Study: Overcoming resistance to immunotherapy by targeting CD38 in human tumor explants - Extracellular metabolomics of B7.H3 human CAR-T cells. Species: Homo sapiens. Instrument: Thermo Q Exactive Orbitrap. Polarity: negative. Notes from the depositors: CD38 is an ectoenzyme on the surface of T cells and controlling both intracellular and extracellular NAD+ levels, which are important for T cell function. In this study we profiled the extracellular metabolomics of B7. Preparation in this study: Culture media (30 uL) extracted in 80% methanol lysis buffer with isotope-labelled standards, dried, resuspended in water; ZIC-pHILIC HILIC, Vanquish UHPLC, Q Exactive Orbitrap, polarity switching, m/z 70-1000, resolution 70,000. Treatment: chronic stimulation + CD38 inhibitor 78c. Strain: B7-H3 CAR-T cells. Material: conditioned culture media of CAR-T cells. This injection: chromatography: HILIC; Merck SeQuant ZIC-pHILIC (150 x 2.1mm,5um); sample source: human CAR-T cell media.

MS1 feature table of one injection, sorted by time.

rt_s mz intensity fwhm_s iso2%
740 131.082 1.3e6 5 -
740 127.003 3.6e5 21 -
741 371.974 6.8e5 8 -
741 310.968 3.0e5 8 -
742 96.969 2.9e6 84 -
742 372.970 2.8e6 8 7
742 218.944 4.9e5 9 -
743 137.024 4.2e5 21 -
743 177.004 3.5e5 16 -
744 205.035 4.6e5 9 -
745 145.062 4.0e5 153 -
747 237.124 1.2e6 171 -
747 387.057 2.7e5 16 -
749 277.056 4.3e5 14 -
749 365.036 4.2e5 12 -
750 321.046 1.6e6 12 5
750 259.045 6.0e5 14 -
750 163.024 5.7e5 22 -
753 261.025 7.4e5 13 -
753 285.154 5.8e5 13 -
753 335.062 3.2e5 50 -
754 305.047 5.8e5 14 -
754 381.048 4.1e5 22 -
756 317.062 9.6e5 13 -
758 95.980 9.0e5 18 -
762 372.970 6.0e5 25 -
762 175.024 5.4e5 17 -
762 363.037 4.1e5 21 -
763 208.934 1.4e6 30 -
763 286.911 3.9e5 30 -
763 311.001 3.5e5 11 -
765 210.931 5.2e5 31 -
765 174.947 3.6e5 53 -
767 319.030 1.3e6 14 -
767 333.046 6.3e5 25 -
768 129.019 1.2e6 31 -
768 159.114 6.5e5 18 -
768 276.931 3.8e5 80 -
768 313.004 2.8e5 46 -
773 336.898 4.2e5 52 -
774 359.025 3.0e5 15 -
776 147.030 1.6e6 12 -
780 261.025 8.8e5 20 -
780 100.985 7.6e5 53 -
780 238.967 2.9e5 23 -
783 129.019 1.4e6 11 -
788 113.024 1.1e6 51 -
789 381.031 6.3e5 13 -
790 115.999 2.8e5 26 -
793 233.030 2.9e5 15 -
797 162.960 3.1e5 59 -
799 258.920 6.8e5 92 -
799 240.053 4.9e5 9 -
799 272.882 4.4e5 21 -
799 298.913 3.1e5 79 -
800 194.905 2.0e6 39 -
800 95.980 8.6e5 43 -
800 323.146 5.1e5 15 -
800 485.198 3.9e5 16 -
801 231.014 4.4e5 14 -
802 159.030 3.9e5 15 -
803 321.046 2.8e5 15 -
806 204.998 2.9e5 15 -
807 130.087 9.2e5 29 -
809 185.090 7.8e5 19 -
809 265.056 4.5e5 17 -
809 145.091 4.5e5 10 -
809 161.009 3.9e5 35 -
809 291.054 2.8e5 22 -
810 145.093 3.7e5 6 -
811 320.062 3.7e5 26 -
813 313.185 1.9e6 21 -
814 153.112 2.7e6 16 -
814 347.025 2.6e6 15 5
814 142.998 1.2e6 16 -
814 124.988 5.0e5 13 -
814 140.983 3.5e5 15 -
820 233.030 3.1e5 13 -
820 94.993 2.7e5 13 -
821 217.035 4.4e5 12 -
823 195.905 3.2e5 42 -
824 127.003 2.0e6 11 -
825 95.980 8.2e5 13 -
825 341.191 6.2e5 8 -
825 115.003 5.3e5 14 -
825 145.014 3.9e5 22 -
827 232.924 1.1e6 43 -
827 116.928 7.6e5 44 -
827 235.078 5.5e5 10 -
827 293.063 2.8e5 10 -
829 117.019 3.2e5 203 -
830 156.077 2.2e6 6 -
830 391.179 6.2e5 9 -
831 76.970 1.1e6 307 -
831 96.977 7.2e5 221 -
832 130.087 9.0e5 180 -
834 739.405 3.4e5 9 -
835 128.035 1.8e6 6 -
835 126.056 8.4e5 76 -
835 543.309 7.5e5 30 -
836 619.305 4.3e5 29 -
837 113.024 1.0e6 65 -
837 173.129 4.2e5 8 -
837 173.081 3.2e5 14 -
838 173.116 3.9e5 21 -
838 209.080 3.6e5 18 -
839 173.098 2.0e6 8 -
839 178.059 1.3e6 38 -
839 717.423 1.0e6 27 -
839 173.094 8.6e5 13 -
839 385.172 5.6e5 32 -
839 173.045 4.2e5 10 -
839 383.192 3.9e5 18 -
839 445.192 2.9e5 33 -
839 196.089 2.7e5 36 -
841 869.554 1.0e6 17 11
841 557.304 4.5e5 23 32
841 211.060 3.9e5 40 -
842 95.980 9.1e5 27 -
842 251.093 4.0e5 25 -
843 138.093 4.8e5 20 -
843 112.088 3.0e5 18 -
843 705.449 2.9e5 18 -
844 132.079 5.0e5 20 -
844 347.069 4.2e5 33 -
844 531.335 3.9e5 22 -
844 271.080 3.5e5 29 -
844 718.425 3.2e5 27 -
844 105.019 2.8e5 101 -
845 370.202 7.5e5 35 -
845 891.535 5.4e5 23 -
846 173.042 4.8e5 21 -
846 94.993 3.4e5 12 -
847 131.086 3.4e5 21 -
849 154.062 8.8e5 36 -
849 131.077 3.7e5 10 -
850 169.098 5.4e5 32 -
854 565.292 8.1e5 15 -
857 116.928 1.3e6 7 -
858 391.179 6.7e5 13 -
858 84.009 5.4e5 146 -
858 164.056 3.9e5 45 -
859 173.957 1.1e6 32 -
859 155.947 3.2e5 24 -
860 101.024 2.5e6 113 -
860 232.924 2.2e6 29 -
860 174.954 7.4e5 28 -
860 233.924 3.6e5 23 -
862 235.078 5.7e5 23 -
864 313.930 2.9e5 14 -
864 301.050 2.7e5 23 -
865 235.953 3.1e5 13 -
865 259.009 2.7e5 12 -
867 187.120 1.1e6 20 -
867 208.934 7.7e5 41 -
867 232.976 4.0e5 13 -
867 286.911 3.2e5 25 -
867 210.931 3.1e5 71 -
872 347.025 1.6e6 14 3
872 272.992 4.0e5 18 -
872 333.046 3.6e5 39 -
874 310.902 5.0e5 162 -
874 116.983 3.5e5 43 -
879 196.976 2.8e5 13 -
882 435.045 9.9e5 14 -
882 117.928 3.3e5 38 -
884 116.928 2.6e6 25 -
886 192.911 1.1e6 58 -
887 273.882 1.7e6 73 7
888 350.860 1.6e6 104 14
888 274.880 6.8e5 66 -
888 428.838 3.0e5 105 -
889 270.888 4.1e5 65 -
891 198.954 8.9e5 302 -
892 276.931 4.2e5 180 -
893 149.009 5.9e5 12 -
902 114.933 8.9e5 11 -
907 94.993 3.8e5 56 -
912 299.062 2.7e5 21 -
913 95.980 7.5e5 17 -
913 113.024 7.0e5 63 -
913 292.891 4.5e5 167 -
913 242.961 2.8e5 307 -
918 244.534 8.0e5 15 -
918 258.920 7.9e5 175 -
920 490.077 6.1e5 14 -
920 184.000 3.9e5 14 -
922 174.947 2.9e5 104 -
926 260.873 3.0e5 20 -
927 238.891 1.6e6 19 -
927 336.898 7.4e5 128 -
927 252.924 3.3e5 80 -
927 396.865 2.9e5 83 14
927 372.971 2.7e5 107 -
931 137.940 5.5e5 50 -
937 94.993 4.2e5 30 -
938 406.902 1.1e6 134 -
938 95.980 7.8e5 76 -
938 137.940 5.9e5 72 -
939 484.879 5.0e5 121 -
944 94.993 4.4e5 7 -
948 135.945 1.4e6 92 -
948 100.985 8.7e5 162 -
951 298.913 4.1e5 169 -
966 96.969 9.7e5 24 -
966 94.993 4.9e5 23 -
966 96.977 4.7e5 19 -
973 170.997 3.2e5 168 -
976 94.993 5.0e5 18 -
977 328.925 6.1e5 165 -
983 96.970 7.2e5 5 -
991 128.035 1.1e6 37 -
991 94.993 5.1e5 13 -
991 250.947 3.9e5 173 -
992 270.007 6.0e5 17 -
995 135.945 1.0e6 26 -
996 96.969 7.7e5 17 -
1004 96.977 5.0e5 14 -
1004 320.895 3.4e5 169 -
1005 96.969 7.9e5 11 -
1005 95.980 7.3e5 21 -
1015 94.993 5.8e5 11 -
1015 96.977 4.4e5 11 -
1016 89.024 1.9e6 10 -
1016 96.969 8.4e5 20 -
1017 113.024 4.9e5 24 -
1026 172.970 4.0e5 192 -
1027 94.993 5.7e5 11 -
1032 95.980 6.6e5 11 -
1032 313.930 2.8e5 35 -
1033 94.993 5.9e5 8 -
1042 89.024 1.9e6 27 -
1042 144.975 1.8e6 6 -
1042 113.024 5.2e5 21 -
1044 80.012 2.4e6 5 -
1045 145.983 4.7e5 4 -
1046 130.087 6.2e5 33 -
1046 124.040 5.6e5 27 -
1047 244.905 3.5e5 63 -
1047 240.949 2.7e5 6 -
1048 310.877 3.1e5 43 -
1049 200.957 3.6e5 10 -
1049 204.913 3.1e5 64 -
1050 438.864 3.1e5 5 -
1052 417.861 4.2e5 6 -
1052 74.962 3.0e5 7 -
1053 162.969 8.3e5 9 -
1054 392.854 7.3e5 23 -
1054 306.921 4.4e5 11 -
1054 162.903 4.0e5 7 -
1054 182.923 2.8e5 13 -
1055 82.974 7.0e5 8 -
1055 242.944 5.3e5 32 -
1055 220.918 5.0e5 8 -
1055 540.818 4.9e5 31 -
1055 120.972 3.4e5 57 -
1056 646.789 8.9e5 22 -
1056 246.897 8.1e5 27 -
1056 547.325 6.9e5 21 -
1056 626.128 6.2e5 15 -
1056 162.948 4.0e5 9 -
1056 142.982 3.2e5 8 -
1057 228.942 1.8e6 19 -
1057 82.974 9.7e5 3 -
1057 102.990 7.7e5 26 -
1058 270.928 2.1e6 30 -
1058 768.084 1.3e6 14 -
1058 207.953 8.1e5 31 -
1058 208.954 5.5e5 32 -
1058 162.904 5.0e5 25 -
1060 189.942 2.1e6 34 -
1060 979.345 1.9e6 9 -
1060 286.890 8.5e5 18 -
1060 940.693 7.9e5 15 -
1060 331.893 6.1e5 9 -
1060 83.725 4.4e5 27 -
1061 951.191 2.6e6 15 -
1061 162.967 2.5e6 34 -
1061 860.384 2.4e6 14 -
1061 845.727 2.3e6 19 -
1061 228.942 2.1e6 22 -
1061 825.395 2.1e6 17 -
1061 334.916 1.9e6 29 -
1061 860.718 1.7e6 14 -
1061 79.865 1.6e6 21 -
1061 420.863 1.4e6 8 -
1061 79.864 1.3e6 19 -
1061 334.879 1.2e6 27 -
1061 919.700 1.2e6 24 -
1061 944.358 1.0e6 23 -
1061 254.928 7.7e5 23 -
1061 349.389 7.3e5 27 -
1061 87.974 5.8e5 21 -
1061 230.946 5.2e5 11 -
1061 81.015 5.1e5 13 -
1062 944.024 2.9e6 17 -
1062 134.973 2.4e6 36 -
1062 873.714 2.2e6 9 -
1062 817.399 2.1e6 8 -
1062 754.419 1.8e6 16 -
1062 91.639 1.8e6 23 -
1062 790.074 1.7e6 14 -
1062 896.038 1.5e6 19 -
1062 91.637 1.5e6 23 -
1062 378.885 1.5e6 30 -
1062 454.351 1.4e6 24 -
1062 315.401 1.4e6 17 -
1062 655.289 1.3e6 21 -
1062 972.684 1.3e6 18 -
1062 782.078 1.2e6 11 -
1062 697.107 1.1e6 13 -
1062 103.413 1.1e6 19 -
1062 76.200 1.1e6 22 -
1062 70.313 1.0e6 22 -
1062 100.001 1.0e6 27 -
1062 774.751 9.8e5 19 -
1062 76.198 8.7e5 24 -
1062 352.862 8.2e5 25 -
1062 85.752 8.1e5 24 -
1062 95.980 8.0e5 38 -
1062 334.922 7.8e5 21 -
1062 434.855 7.8e5 7 -
1062 773.249 7.6e5 13 -
1062 124.971 7.4e5 33 -
1062 760.098 7.2e5 14 -
1062 708.273 6.6e5 23 -
1062 351.889 6.0e5 10 -
1062 865.725 5.7e5 14 -
1062 99.748 4.8e5 19 -
1062 91.740 4.1e5 19 -
1062 75.940 3.1e5 9 -
1063 909.367 2.2e6 6 -
1063 683.776 2.1e6 19 -
1063 271.937 2.0e6 14 -
1063 661.449 1.9e6 14 -
1063 803.405 1.8e6 16 -
1063 389.876 1.7e6 23 -
1063 124.001 1.7e6 34 -
1063 362.890 1.3e6 32 -
1063 171.960 1.3e6 32 -
1063 917.700 1.2e6 18 -
1063 402.883 1.2e6 29 -
1063 73.978 1.2e6 22 -
1063 73.977 1.1e6 19 -
1063 376.906 1.1e6 23 -
1063 377.901 1.0e6 16 -
1063 886.728 9.9e5 13 -
1063 180.926 9.4e5 24 -
1063 103.411 9.2e5 23 -
1063 268.939 9.2e5 32 -
1063 245.958 7.5e5 16 -
1063 648.452 7.3e5 7 -
1063 70.311 7.2e5 26 -
1063 99.746 3.9e5 19 -
1064 277.924 2.3e6 25 -
1064 826.731 2.0e6 26 -
1064 190.954 1.8e6 36 -
1064 205.965 1.7e6 16 -
1064 387.878 1.4e6 24 -
1064 984.675 1.3e6 13 -
1064 270.942 1.3e6 27 -
1064 888.043 1.3e6 8 -
1064 343.896 1.2e6 16 -
1064 931.024 1.1e6 17 -
1064 880.716 1.0e6 11 -
1064 923.363 9.8e5 18 -
1064 482.870 8.2e5 23 -
1064 705.772 8.0e5 21 -
1064 85.751 6.6e5 24 -
1064 706.781 6.5e5 10 -
1064 916.035 5.6e5 9 -
1064 144.972 5.1e5 36 -
1064 320.902 4.7e5 17 -
1065 966.012 2.6e6 17 -
1065 296.907 2.5e6 27 -
1065 732.426 2.5e6 15 -
1065 767.750 1.8e6 14 -
1065 932.695 1.7e6 17 -
1065 719.430 1.6e6 16 -
1065 190.943 1.4e6 33 -
1065 310.934 1.3e6 30 -
1065 944.692 1.1e6 16 -
1065 294.886 1.0e6 30 -
1065 468.854 9.9e5 25 -
1065 720.767 9.4e5 19 -
1065 759.761 8.0e5 15 -
1065 354.892 7.5e5 22 -
1065 489.852 6.2e5 21 -
1065 417.893 6.0e5 15 -
1065 87.972 5.6e5 23 -
1065 100.219 5.3e5 27 -
1067 789.740 2.9e6 11 -
1067 931.192 2.7e6 15 -
1067 825.062 2.5e6 16 -
1067 838.393 2.5e6 15 -
1067 311.929 2.1e6 10 -
1067 648.118 2.1e6 17 -
1067 548.827 1.8e6 24 -
1067 294.920 1.8e6 31 -
1067 874.049 1.7e6 17 -
